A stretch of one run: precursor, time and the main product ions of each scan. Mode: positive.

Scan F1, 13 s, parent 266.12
206.033 <100> 150.077 <96> 242.908 <81> 220.906 <71> 224.896 <61> 237.908 <43> 202.895 <33> 219.984 <33> 164.050 <30> 178.039 <29>

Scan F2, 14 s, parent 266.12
150.077 <100> 206.033 <91> 224.896 <91> 242.908 <79> 220.906 <74> 164.050 <35> 237.908 <35> 202.896 <34> 144.063 <33> 219.093 <31>

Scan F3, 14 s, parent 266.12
150.077 <100> 206.033 <82> 220.906 <73> 242.908 <62> 224.896 <56> 164.050 <38> 237.909 <36> 202.896 <33> 219.984 <28> 144.063 <24>

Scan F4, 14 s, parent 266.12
206.033 <100> 150.077 <95> 220.906 <77> 242.908 <71> 224.896 <59> 164.050 <43> 237.909 <38> 202.896 <31> 178.039 <28> 219.092 <25>

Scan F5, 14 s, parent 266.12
150.077 <100> 206.034 <90> 220.906 <72> 224.896 <69> 242.907 <56> 164.050 <42> 202.895 <32> 237.908 <29> 219.092 <29> 144.063 <28>

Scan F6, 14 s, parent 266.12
220.906 <100> 206.033 <87> 150.077 <85> 224.897 <78> 242.909 <74> 164.049 <58> 219.092 <42> 237.909 <40> 202.896 <38> 206.886 <35>

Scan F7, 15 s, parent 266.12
206.033 <100> 220.906 <80> 150.077 <79> 242.908 <74> 224.896 <57> 164.050 <47> 237.908 <41> 144.063 <30> 219.984 <26> 202.895 <22>

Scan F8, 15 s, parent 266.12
206.034 <100> 150.077 <93> 220.905 <70> 242.908 <68> 224.896 <66> 202.895 <53> 178.039 <42> 164.050 <40> 219.984 <33> 206.886 <29>

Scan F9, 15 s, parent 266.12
206.033 <100> 224.896 <78> 150.077 <75> 220.906 <66> 242.908 <64> 237.908 <45> 202.895 <41> 164.050 <33> 144.063 <26> 219.092 <26>

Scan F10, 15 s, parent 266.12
206.033 <100> 224.896 <90> 220.906 <82> 150.077 <77> 242.908 <76> 164.050 <40> 202.896 <39> 219.985 <34> 237.909 <32> 178.039 <30>

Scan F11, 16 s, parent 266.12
206.034 <100> 220.905 <89> 242.907 <79> 150.078 <78> 224.896 <63> 164.050 <44> 237.908 <44> 219.092 <35> 202.896 <30> 178.039 <27>

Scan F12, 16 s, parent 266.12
220.906 <100> 242.907 <83> 206.033 <82> 224.896 <78> 150.077 <76> 164.050 <44> 202.895 <35> 144.063 <31> 237.908 <29> 89.060 <24>

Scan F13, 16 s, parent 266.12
220.906 <100> 206.034 <83> 242.907 <74> 150.077 <68> 224.896 <62> 237.908 <39> 164.050 <37> 202.896 <35> 206.886 <22> 178.038 <15>

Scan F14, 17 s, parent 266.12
206.034 <100> 220.906 <89> 242.908 <84> 224.896 <84> 150.077 <62> 164.050 <50> 202.895 <34> 219.092 <33> 144.063 <27> 237.908 <26>

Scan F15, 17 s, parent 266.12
206.033 <100> 220.906 <84> 224.896 <83> 150.077 <80> 242.908 <65> 237.908 <51> 202.896 <35> 219.984 <35> 164.050 <35> 219.092 <31>

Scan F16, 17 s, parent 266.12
206.033 <100> 220.906 <100> 242.908 <75> 150.078 <72> 224.896 <71> 178.039 <44> 237.908 <44> 202.896 <32> 164.050 <31> 219.983 <30>

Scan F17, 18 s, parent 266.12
206.034 <100> 220.906 <91> 224.896 <73> 242.908 <63> 150.077 <59> 237.908 <47> 178.039 <42> 202.896 <37> 164.050 <36> 219.984 <33>

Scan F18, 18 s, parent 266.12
206.034 <100> 220.906 <96> 150.077 <59> 224.896 <59> 242.906 <57> 202.896 <34> 237.909 <33> 164.050 <28> 144.063 <28> 219.092 <27>

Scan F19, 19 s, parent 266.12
206.034 <100> 220.906 <86> 150.078 <73> 224.896 <67> 242.908 <56> 219.092 <44> 202.896 <44> 164.050 <42> 219.984 <33> 237.909 <33>

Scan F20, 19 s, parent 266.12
220.906 <100> 206.034 <83> 242.908 <57> 150.077 <52> 224.896 <48> 202.896 <38> 237.908 <37> 164.050 <33> 206.886 <28> 144.063 <23>

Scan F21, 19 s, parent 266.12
220.906 <100> 206.034 <87> 150.078 <77> 224.897 <61> 242.907 <60> 164.050 <44> 237.908 <43> 202.896 <42> 219.984 <32> 89.060 <30>

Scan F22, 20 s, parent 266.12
206.033 <100> 220.906 <71> 150.077 <54> 224.896 <53> 242.908 <44> 237.909 <36> 178.039 <34> 219.092 <33> 164.050 <30> 89.060 <24>

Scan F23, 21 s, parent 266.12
206.033 <100> 220.906 <94> 242.908 <84> 150.077 <69> 224.896 <68> 237.909 <59> 202.895 <42> 164.050 <32> 144.063 <30> 89.060 <29>

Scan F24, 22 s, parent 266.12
206.034 <100> 220.906 <94> 150.077 <71> 224.896 <62> 242.906 <60> 237.909 <55> 164.050 <42> 219.092 <39> 202.895 <37> 144.063 <29>

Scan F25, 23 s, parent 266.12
220.906 <100> 206.034 <91> 150.077 <71> 224.895 <60> 202.895 <50> 237.908 <50> 242.908 <46> 178.039 <36> 164.050 <34> 89.060 <15>

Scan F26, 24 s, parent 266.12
220.906 <100> 206.034 <86> 150.077 <75> 224.897 <58> 242.906 <56> 237.908 <47> 202.896 <40> 164.050 <39> 219.092 <28> 89.060 <28>

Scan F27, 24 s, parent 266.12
220.906 <100> 206.033 <81> 150.077 <80> 242.907 <74> 237.909 <67> 224.896 <63> 164.050 <37> 89.060 <36> 178.039 <32> 202.896 <31>

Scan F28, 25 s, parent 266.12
206.034 <100> 220.906 <93> 150.077 <74> 224.896 <65> 237.909 <65> 242.908 <63> 202.896 <51> 164.050 <38> 219.092 <34> 89.060 <31>

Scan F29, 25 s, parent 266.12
206.034 <100> 220.905 <79> 242.908 <70> 150.077 <69> 237.908 <56> 224.896 <53> 164.050 <43> 202.895 <38> 178.039 <31> 89.060 <16>

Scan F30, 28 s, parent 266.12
220.906 <100> 242.907 <71> 206.034 <69> 237.909 <54> 150.077 <51> 202.896 <48> 164.050 <44> 89.060 <39> 219.092 <36> 224.896 <34>

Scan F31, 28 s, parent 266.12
220.906 <100> 206.034 <78> 224.897 <69> 242.907 <69> 150.077 <62> 237.908 <48> 164.050 <44> 202.896 <37> 178.039 <34> 89.060 <32>

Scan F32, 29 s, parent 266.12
206.034 <100> 220.906 <92> 242.908 <76> 150.077 <66> 224.897 <60> 202.895 <53> 237.908 <53> 84.960 <35> 178.039 <34> 219.985 <33>

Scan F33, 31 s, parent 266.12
220.906 <100> 150.077 <82> 206.034 <76> 237.908 <60> 224.897 <50> 242.907 <48> 219.092 <40> 164.050 <38> 202.895 <36> 89.060 <36>

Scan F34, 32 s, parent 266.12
220.906 <100> 150.077 <88> 206.034 <79> 242.908 <71> 224.897 <69> 237.909 <48> 202.895 <44> 89.059 <41> 164.050 <41> 73.028 <30>

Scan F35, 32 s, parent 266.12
206.033 <100> 150.078 <80> 224.896 <74> 220.906 <68> 237.907 <65> 242.908 <53> 164.050 <48> 202.896 <38> 219.092 <32> 144.063 <28>

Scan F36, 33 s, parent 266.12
220.906 <100> 206.034 <93> 150.078 <89> 242.907 <67> 224.896 <59> 237.909 <59> 164.050 <50> 89.059 <40> 84.960 <33> 219.092 <33>

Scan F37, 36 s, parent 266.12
150.077 <100> 220.906 <84> 242.908 <70> 206.033 <69> 224.896 <62> 237.908 <57> 164.050 <50> 202.896 <42> 219.092 <36> 178.039 <29>

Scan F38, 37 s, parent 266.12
206.033 <100> 220.906 <100> 150.077 <81> 224.897 <65> 242.908 <57> 237.909 <43> 164.050 <40> 219.092 <38> 202.895 <36> 219.985 <27>

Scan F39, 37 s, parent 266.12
150.077 <100> 220.906 <90> 206.033 <70> 224.896 <68> 242.907 <61> 237.909 <61> 219.092 <30> 89.059 <30> 202.896 <28> 164.050 <27>

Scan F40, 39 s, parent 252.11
206.033 <100> 188.023 <48> 234.029 <30> 210.969 <19> 162.947 <18> 228.913 <15> 146.081 <14> 104.071 <14> 148.977 <14> 224.044 <10>

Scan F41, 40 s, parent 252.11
206.034 <100> 188.023 <48> 234.029 <25> 104.071 <21> 210.969 <21> 148.977 <19> 130.967 <18> 178.039 <16> 228.914 <15> 146.081 <15>

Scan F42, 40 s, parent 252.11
206.034 <100> 188.023 <50> 234.028 <36> 210.969 <36> 148.977 <27> 104.071 <22> 162.948 <22> 178.039 <17> 130.966 <16> 228.915 <16>

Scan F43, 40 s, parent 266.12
150.077 <100> 220.906 <42> 206.034 <39> 164.050 <28> 89.060 <25> 242.907 <15> 144.063 <14> 202.896 <13> 237.909 <12> 133.086 <12>

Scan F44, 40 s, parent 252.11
206.034 <100> 188.023 <53> 210.969 <47> 104.071 <46> 234.029 <41> 148.977 <26> 162.948 <24> 146.081 <21> 228.913 <20> 180.959 <20>

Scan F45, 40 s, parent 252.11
206.033 <100> 188.023 <48> 234.028 <38> 210.969 <36> 104.070 <35> 148.977 <24> 162.948 <23> 180.959 <21> 146.081 <21> 130.966 <18>

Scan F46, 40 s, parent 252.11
206.034 <100> 210.969 <50> 188.023 <45> 104.071 <43> 148.977 <34> 146.081 <30> 162.948 <28> 234.028 <27> 148.078 <23> 180.959 <21>

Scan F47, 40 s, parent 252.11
206.034 <100> 104.071 <67> 210.969 <52> 188.023 <45> 148.977 <45> 162.948 <42> 204.104 <31> 148.078 <27> 180.959 <27> 146.081 <27>

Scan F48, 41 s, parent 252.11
206.033 <100> 104.071 <93> 210.969 <83> 162.948 <57> 148.977 <56> 188.023 <46> 180.959 <36> 148.078 <33> 234.028 <32> 130.967 <29>

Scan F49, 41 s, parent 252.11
104.071 <100> 206.034 <86> 210.969 <68> 162.948 <63> 148.977 <63> 188.024 <43> 180.959 <41> 130.966 <38> 148.078 <35> 146.081 <34>

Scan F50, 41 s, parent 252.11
104.071 <100> 206.034 <78> 210.969 <73> 162.948 <58> 148.977 <54> 188.022 <43> 180.959 <42> 146.081 <41> 204.104 <39> 130.967 <32>

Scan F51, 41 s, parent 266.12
150.077 <100> 164.050 <88> 219.091 <56> 206.034 <28> 181.076 <25> 133.086 <16> 89.060 <14> 182.060 <13> 144.063 <13> 194.011 <12>

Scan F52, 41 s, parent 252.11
104.071 <100> 210.969 <89> 206.034 <79> 148.977 <63> 162.948 <45> 204.103 <43> 130.966 <40> 146.081 <38> 180.959 <37> 148.078 <33>

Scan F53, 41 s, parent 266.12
164.050 <100> 150.078 <83> 219.092 <67> 89.060 <34> 73.028 <28> 206.033 <25> 144.063 <25> 133.086 <15> 220.906 <14> 182.061 <14>

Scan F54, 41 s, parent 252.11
104.071 <100> 206.033 <84> 210.970 <77> 148.977 <74> 162.948 <64> 204.104 <50> 148.078 <38> 146.081 <35> 234.029 <31> 188.023 <30>

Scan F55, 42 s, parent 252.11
210.969 <100> 206.034 <88> 104.071 <81> 148.977 <61> 162.948 <58> 130.967 <42> 148.077 <41> 188.023 <40> 146.081 <38> 204.104 <32>

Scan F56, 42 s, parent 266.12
164.050 <100> 150.078 <75> 219.092 <63> 89.059 <31> 182.060 <31> 206.034 <15> 73.028 <14> 220.077 <14> 249.103 <13> 133.086 <12>

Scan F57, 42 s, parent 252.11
206.033 <100> 104.071 <76> 210.969 <57> 188.023 <44> 130.966 <41> 148.977 <39> 148.077 <38> 146.081 <34> 162.949 <31> 180.959 <31>

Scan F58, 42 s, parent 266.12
164.050 <100> 150.077 <77> 219.091 <62> 206.034 <30> 73.028 <29> 89.060 <29> 182.061 <15> 194.012 <14> 219.984 <14> 237.908 <12>

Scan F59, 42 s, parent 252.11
206.034 <100> 210.969 <75> 104.071 <52> 162.948 <48> 188.023 <48> 148.977 <41> 146.081 <37> 234.029 <31> 180.959 <30> 130.966 <29>

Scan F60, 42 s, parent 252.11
206.033 <100> 210.969 <48> 104.070 <43> 188.023 <40> 234.028 <35> 162.948 <30> 148.977 <27> 180.959 <25> 130.967 <22> 146.081 <22>

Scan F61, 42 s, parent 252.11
206.034 <100> 188.023 <44> 210.969 <40> 104.071 <37> 234.028 <34> 162.948 <29> 148.977 <26> 228.915 <18> 180.959 <16> 130.966 <15>

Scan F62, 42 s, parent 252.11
206.033 <100> 188.023 <51> 104.071 <33> 210.969 <32> 234.029 <26> 148.977 <20> 162.948 <20> 146.081 <19> 59.049 <16> 228.914 <15>

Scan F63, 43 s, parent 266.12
164.050 <100> 150.077 <84> 206.035 <58> 242.907 <50> 144.063 <46> 220.906 <39> 237.908 <34> 89.060 <33> 219.092 <31> 202.894 <27>

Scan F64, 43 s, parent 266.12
144.063 <100> 219.984 <83> 220.906 <60> 164.050 <55> 206.034 <54> 237.909 <48> 150.077 <39> 242.907 <35> 224.897 <29> 219.092 <29>

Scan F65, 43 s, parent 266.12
144.063 <100> 219.983 <77> 150.078 <40> 206.033 <39> 220.906 <38> 237.909 <27> 164.050 <26> 219.092 <24> 224.896 <24> 89.059 <23>

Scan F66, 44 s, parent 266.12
144.063 <100> 219.984 <70> 206.034 <34> 220.906 <33> 164.050 <27> 150.077 <26> 242.906 <25> 237.908 <24> 237.995 <23> 228.016 <23>

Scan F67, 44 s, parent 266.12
144.063 <100> 219.984 <58> 90.977 <35> 150.077 <33> 206.034 <29> 237.909 <27> 220.906 <23> 164.050 <21> 219.093 <20> 80.948 <19>

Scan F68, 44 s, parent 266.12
144.063 <100> 219.984 <56> 90.977 <43> 150.077 <37> 206.033 <34> 80.948 <33> 237.908 <26> 89.060 <17> 164.050 <16> 82.945 <16>

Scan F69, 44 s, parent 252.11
206.033 <100> 80.948 <43> 188.023 <32> 234.028 <23> 90.977 <17> 224.044 <17> 97.991 <14> 228.914 <8> 178.038 <7> 59.049 <7>

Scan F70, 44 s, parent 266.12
144.063 <100> 219.983 <49> 90.977 <48> 150.078 <30> 206.034 <21> 129.988 <21> 80.948 <21> 228.015 <20> 82.945 <17> 164.050 <16>

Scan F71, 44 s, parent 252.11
206.034 <100> 80.948 <54> 188.023 <38> 234.029 <21> 90.977 <18> 97.991 <17> 146.081 <16> 178.039 <10> 184.889 <9> 156.948 <8>

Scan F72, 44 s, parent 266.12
144.063 <100> 90.977 <69> 219.984 <34> 80.948 <27> 129.987 <26> 150.077 <26> 82.945 <17> 89.059 <15> 237.908 <15> 62.982 <15>

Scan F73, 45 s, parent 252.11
206.034 <100> 80.948 <59> 188.023 <39> 90.977 <34> 234.029 <26> 156.949 <19> 59.049 <17> 146.080 <15> 97.991 <10> 184.889 <10>

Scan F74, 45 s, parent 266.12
144.063 <100> 90.977 <81> 129.987 <46> 219.984 <37> 80.948 <25> 198.074 <24> 150.078 <24> 62.982 <21> 237.910 <19> 89.060 <16>

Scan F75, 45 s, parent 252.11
206.033 <100> 80.948 <71> 90.977 <56> 188.024 <45> 156.949 <37> 234.029 <36> 184.889 <13> 97.991 <12> 59.049 <12> 146.081 <11>

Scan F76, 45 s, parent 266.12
144.063 <100> 90.977 <85> 129.988 <69> 198.074 <30> 219.984 <27> 150.077 <25> 80.948 <20> 62.982 <19> 82.945 <16> 237.995 <14>

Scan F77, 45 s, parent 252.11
206.033 <100> 80.948 <85> 90.977 <66> 188.023 <44> 156.948 <38> 178.039 <15> 184.889 <14> 62.982 <14> 184.058 <13> 234.028 <13>

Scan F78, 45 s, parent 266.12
144.063 <100> 90.977 <98> 129.987 <76> 198.074 <33> 219.984 <28> 62.982 <17> 80.948 <16> 150.077 <15> 82.945 <8> 89.060 <7>

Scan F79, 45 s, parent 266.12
90.977 <100> 144.063 <79> 129.988 <67> 198.074 <33> 219.984 <17> 150.078 <16> 62.982 <16> 80.948 <7> 145.067 <6> 206.034 <5>

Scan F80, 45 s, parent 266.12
90.977 <100> 129.988 <88> 144.063 <74> 62.982 <28> 198.074 <28> 150.077 <14> 219.983 <11> 145.066 <5> 80.948 <5> 89.060 <5>

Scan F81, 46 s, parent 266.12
90.977 <100> 129.988 <98> 144.063 <74> 62.982 <27> 198.073 <25> 150.078 <14> 145.067 <9> 89.060 <5> 73.028 <5> 80.948 <4>

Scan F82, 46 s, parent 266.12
90.977 <100> 129.988 <89> 144.063 <64> 198.074 <26> 62.982 <24> 150.078 <8> 89.060 <8> 199.077 <3> 73.028 <3> 145.066 <3>

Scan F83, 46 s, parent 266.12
129.988 <100> 90.977 <84> 144.063 <65> 198.073 <27> 62.982 <26> 150.077 <10> 156.949 <4> 197.976 <4> 145.067 <4> 189.064 <3>

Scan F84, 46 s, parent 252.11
90.977 <100> 206.034 <65> 156.949 <53> 62.982 <45> 184.889 <40> 80.948 <32> 184.059 <31> 184.980 <27> 146.081 <14> 188.023 <13>

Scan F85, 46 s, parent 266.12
90.977 <100> 129.988 <100> 144.063 <68> 62.982 <30> 198.074 <28> 150.078 <9> 156.948 <4> 89.060 <4> 197.920 <3> 73.028 <3>

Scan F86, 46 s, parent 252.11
90.977 <100> 156.948 <54> 206.033 <52> 80.948 <32> 62.982 <27> 188.023 <23> 184.890 <12> 98.984 <11> 146.081 <10> 184.058 <10>

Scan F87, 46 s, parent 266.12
129.988 <100> 90.977 <84> 144.063 <63> 198.074 <29> 62.982 <28> 150.078 <8> 156.949 <3> 189.064 <3> 145.068 <3> 73.028 <3>

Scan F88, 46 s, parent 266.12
129.988 <100> 90.977 <90> 144.063 <64> 62.982 <30> 198.074 <27> 150.077 <8> 156.948 <7> 189.064 <4> 89.060 <3> 145.066 <3>

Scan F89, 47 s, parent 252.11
90.977 <100> 156.948 <66> 206.033 <55> 62.982 <33> 184.058 <32> 80.948 <27> 184.889 <25> 188.023 <13> 178.038 <12> 59.049 <11>

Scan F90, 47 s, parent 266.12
129.988 <100> 90.977 <83> 144.063 <45> 62.982 <26> 198.074 <24> 145.066 <5> 197.920 <3> 150.077 <3> 89.060 <3> 189.064 <2>

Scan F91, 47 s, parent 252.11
90.977 <100> 156.949 <51> 206.034 <35> 62.982 <25> 80.948 <25> 184.889 <14> 184.058 <13> 188.023 <13> 210.074 <12> 234.028 <11>

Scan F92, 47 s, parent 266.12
129.988 <100> 90.977 <89> 144.063 <52> 62.982 <25> 198.073 <21> 150.077 <7> 156.949 <3> 197.975 <2> 145.066 <2>

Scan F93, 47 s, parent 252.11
90.977 <100> 156.948 <73> 206.033 <46> 62.982 <27> 184.889 <23> 144.063 <22> 184.980 <14> 184.058 <13> 146.081 <12> 80.948 <10>

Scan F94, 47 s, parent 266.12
129.988 <100> 90.977 <84> 144.063 <51> 198.074 <27> 62.982 <25> 145.067 <5> 150.077 <3> 128.954 <2> 156.949 <2>

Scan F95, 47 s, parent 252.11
90.977 <100> 156.949 <47> 206.034 <35> 62.982 <20> 80.948 <11> 184.889 <10> 146.081 <9> 184.057 <9> 59.049 <9> 210.074 <8>

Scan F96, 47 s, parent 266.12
129.988 <100> 90.977 <81> 144.063 <54> 198.074 <25> 62.982 <19> 150.078 <7> 145.067 <3> 156.949 <2> 130.992 <2>

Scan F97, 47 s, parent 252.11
90.977 <100> 156.948 <54> 206.034 <34> 184.057 <24> 184.889 <12> 62.982 <12> 144.063 <10> 184.980 <8> 197.118 <8> 80.948 <7>

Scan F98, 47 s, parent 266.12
129.987 <100> 90.977 <75> 144.063 <49> 62.982 <28> 198.074 <26> 150.077 <6> 156.948 <5> 130.991 <3> 145.067 <3> 197.976 <2>

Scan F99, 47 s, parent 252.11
90.977 <100> 156.948 <48> 206.034 <33> 62.982 <24> 80.948 <22> 146.081 <20> 184.889 <13> 184.981 <11> 184.058 <9> 188.023 <8>

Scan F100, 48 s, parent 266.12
129.988 <100> 90.977 <91> 144.063 <56> 62.982 <26> 198.074 <23> 150.077 <7> 145.067 <3> 130.991 <3> 89.059 <3> 156.948 <2>

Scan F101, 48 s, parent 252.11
90.977 <100> 156.948 <52> 206.033 <42> 184.058 <30> 62.982 <29> 80.948 <25> 146.081 <12> 210.073 <12> 184.889 <11> 184.979 <10>

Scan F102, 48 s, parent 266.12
129.988 <100> 90.977 <92> 144.063 <66> 62.982 <30> 198.073 <23> 150.077 <11> 156.948 <4> 145.066 <4> 189.063 <3> 89.059 <3>

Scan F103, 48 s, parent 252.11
90.977 <100> 156.949 <61> 206.034 <33> 62.982 <31> 184.058 <30> 80.948 <23> 184.980 <11> 146.081 <11> 184.889 <11> 178.039 <9>

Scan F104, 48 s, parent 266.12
129.988 <100> 90.977 <89> 144.063 <60> 62.982 <28> 198.074 <25> 150.077 <10> 145.067 <6> 156.949 <4> 130.991 <3> 89.060 <3>

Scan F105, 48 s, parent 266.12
129.987 <100> 90.977 <92> 144.063 <68> 198.074 <33> 62.982 <31> 150.077 <9> 156.948 <8> 206.034 <4> 197.921 <3> 209.079 <3>

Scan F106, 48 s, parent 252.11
90.977 <100> 206.033 <58> 156.949 <56> 80.948 <41> 184.889 <31> 62.982 <28> 184.980 <16> 184.058 <14> 146.081 <13> 188.024 <13>

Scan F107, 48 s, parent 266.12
129.988 <100> 90.977 <98> 144.063 <89> 198.074 <32> 62.982 <28> 150.078 <12> 206.034 <6> 73.028 <4> 189.065 <4> 128.954 <4>

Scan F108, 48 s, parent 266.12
90.977 <100> 144.063 <84> 129.988 <80> 198.074 <29> 62.982 <26> 150.077 <17> 206.033 <5> 219.984 <5> 80.948 <4> 73.028 <4>

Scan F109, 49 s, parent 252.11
206.033 <100> 90.977 <63> 80.948 <60> 156.948 <36> 188.023 <34> 146.081 <16> 184.889 <15> 184.058 <14> 59.049 <14> 62.982 <14>

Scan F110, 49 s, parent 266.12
90.977 <100> 144.063 <87> 129.988 <81> 62.982 <25> 198.074 <24> 150.077 <22> 80.948 <17> 219.984 <15> 206.035 <6> 89.060 <5>

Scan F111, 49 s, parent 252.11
206.033 <100> 80.948 <64> 90.977 <59> 188.023 <31> 234.028 <25> 184.058 <20> 146.081 <13> 184.889 <12> 156.948 <12> 228.012 <11>

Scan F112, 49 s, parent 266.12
144.063 <100> 90.977 <90> 129.987 <61> 198.073 <32> 150.077 <26> 219.984 <26> 80.948 <18> 62.982 <18> 206.034 <7> 73.028 <7>

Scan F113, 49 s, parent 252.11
206.033 <100> 80.948 <65> 188.023 <34> 90.977 <33> 156.949 <23> 234.028 <11> 184.889 <10> 62.982 <10> 59.049 <10> 178.039 <9>

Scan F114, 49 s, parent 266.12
144.063 <100> 90.977 <67> 129.988 <50> 219.983 <28> 150.078 <27> 80.948 <25> 198.074 <20> 206.033 <17> 82.945 <16> 62.982 <15>

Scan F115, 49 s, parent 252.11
206.033 <100> 80.948 <62> 188.023 <38> 90.977 <22> 234.028 <18> 178.039 <9> 156.948 <8> 146.081 <8> 59.049 <7> 234.951 <7>

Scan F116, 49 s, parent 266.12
144.063 <100> 90.977 <49> 219.984 <37> 129.988 <31> 150.078 <27> 80.948 <22> 237.995 <18> 89.060 <18> 198.074 <15> 206.034 <15>

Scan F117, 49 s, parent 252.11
206.033 <100> 80.948 <56> 188.023 <41> 234.028 <29> 234.951 <28> 178.039 <17> 146.081 <15> 184.889 <9> 97.991 <8> 224.044 <8>

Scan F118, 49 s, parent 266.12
144.063 <100> 219.984 <60> 90.977 <43> 80.948 <29> 150.077 <25> 206.034 <24> 129.987 <21> 237.994 <17> 89.060 <17> 220.906 <15>

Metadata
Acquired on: Dionex UltiMate 3000 RSLC System (Thermo)
Material: deoxyadenosine
Run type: standard
Data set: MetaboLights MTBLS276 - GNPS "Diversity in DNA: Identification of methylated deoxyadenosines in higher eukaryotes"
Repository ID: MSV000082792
